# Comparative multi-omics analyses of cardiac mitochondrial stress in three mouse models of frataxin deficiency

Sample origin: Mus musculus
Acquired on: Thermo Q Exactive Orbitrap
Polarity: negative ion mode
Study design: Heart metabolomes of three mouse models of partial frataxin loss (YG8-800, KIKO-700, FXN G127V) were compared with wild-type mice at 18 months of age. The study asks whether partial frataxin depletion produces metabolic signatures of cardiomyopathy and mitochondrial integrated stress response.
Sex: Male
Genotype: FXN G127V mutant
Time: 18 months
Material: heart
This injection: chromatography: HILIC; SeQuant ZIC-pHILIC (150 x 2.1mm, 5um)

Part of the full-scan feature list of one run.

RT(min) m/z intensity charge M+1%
6.89 157.014 1.2e4 - -
6.89 170.997 1.1e4 - -
6.89 164.046 1.1e4 - -
6.91 128.030 2.2e4 - -
6.91 142.996 2.1e4 - -
6.91 175.061 1.4e4 - -
6.91 218.999 1.3e4 - -
6.93 130.082 3.1e4 - -
6.93 338.088 2.9e4 - -
6.93 145.062 2.7e4 - -
6.93 94.981 2.2e4 - -
6.93 360.097 1.9e4 - -
6.93 128.031 1.7e4 - -
6.93 389.290 1.2e4 - -
6.96 420.118 3.9e4 - -
6.96 465.245 3.0e4 - -
6.96 188.093 2.6e4 - -
6.96 166.025 2.0e4 - -
6.96 220.119 1.7e4 - -
6.96 178.064 1.4e4 - -
6.98 143.021 2.9e4 - -
6.98 547.248 2.8e4 - -
6.98 752.341 2.1e4 - -
6.98 130.127 1.9e4 - -
6.98 304.103 1.7e4 - -
6.98 144.103 1.5e4 - -
6.98 396.074 1.3e4 - -
6.98 132.868 1.3e4 - -
6.98 128.018 1.2e4 - -
6.98 549.227 1.2e4 - -
7.00 668.360 4.0e4 1 37
7.00 404.141 2.9e4 - -
7.00 131.084 2.9e4 - -
7.00 325.107 2.8e4 - -
7.00 670.340 2.6e4 1 52
7.00 137.010 2.4e4 - -
7.00 284.111 2.2e4 - -
7.00 344.120 1.7e4 - -
7.00 88.012 1.6e4 - -
7.00 146.013 1.5e4 - -
7.00 607.256 1.4e4 - -
7.00 502.121 1.4e4 - -
7.02 344.132 8.4e4 - -
7.02 212.090 7.4e4 - -
7.02 137.986 6.7e4 - -
7.02 213.124 6.2e4 - -
7.02 110.976 2.9e4 - -
7.02 154.037 2.8e4 - -
7.02 134.074 2.5e4 - -
7.02 112.987 2.4e4 - -
7.02 117.075 1.8e4 - -
7.02 115.023 1.5e4 - -
7.02 208.028 1.5e4 - -
7.02 238.085 1.5e4 - -
7.02 199.097 1.5e4 - -
7.02 174.019 1.2e4 - -
7.02 138.067 1.2e4 - -
7.04 149.988 5.6e4 - -
7.04 160.061 3.6e4 - -
7.04 109.000 3.6e4 - -
7.04 288.076 3.6e4 - -
7.04 151.007 3.4e4 - -
7.04 239.140 3.1e4 - -
7.04 141.011 2.2e4 - -
7.04 215.103 2.0e4 - -
7.04 293.176 1.7e4 - -
7.04 200.056 1.4e4 - -
7.04 216.992 1.3e4 - -
7.04 199.061 1.1e4 - -
7.06 272.099 2.9e4 - -
7.06 202.029 2.7e4 - -
7.06 195.033 1.6e4 - -
7.06 209.056 1.6e4 - -
7.06 301.056 1.5e4 - -
7.06 125.047 1.2e4 - -
7.06 144.992 1.2e4 - -
7.06 110.044 1.2e4 - -
7.08 187.061 1.9e4 - -
7.08 144.045 1.7e4 - -
7.08 193.062 1.5e4 - -
7.08 205.025 1.4e4 - -
7.08 97.041 1.2e4 - -
7.08 201.077 1.2e4 - -
7.10 125.900 2.2e4 - -
7.10 124.015 1.6e4 - -
7.10 232.046 1.6e4 - -
7.10 130.060 1.4e4 - -
7.10 127.034 1.2e4 - -
7.12 470.189 5.0e4 - -
7.12 552.192 2.8e4 - -
7.12 213.186 1.3e4 - -
7.14 125.900 1.8e4 - -
7.14 234.976 1.7e4 - -
7.14 175.025 1.4e4 - -
7.14 108.974 1.4e4 - -
7.14 198.077 1.4e4 - -
7.14 76.012 1.3e4 - -
7.16 152.002 1.7e4 - -
7.16 183.041 1.3e4 - -
7.16 203.046 1.2e4 - -
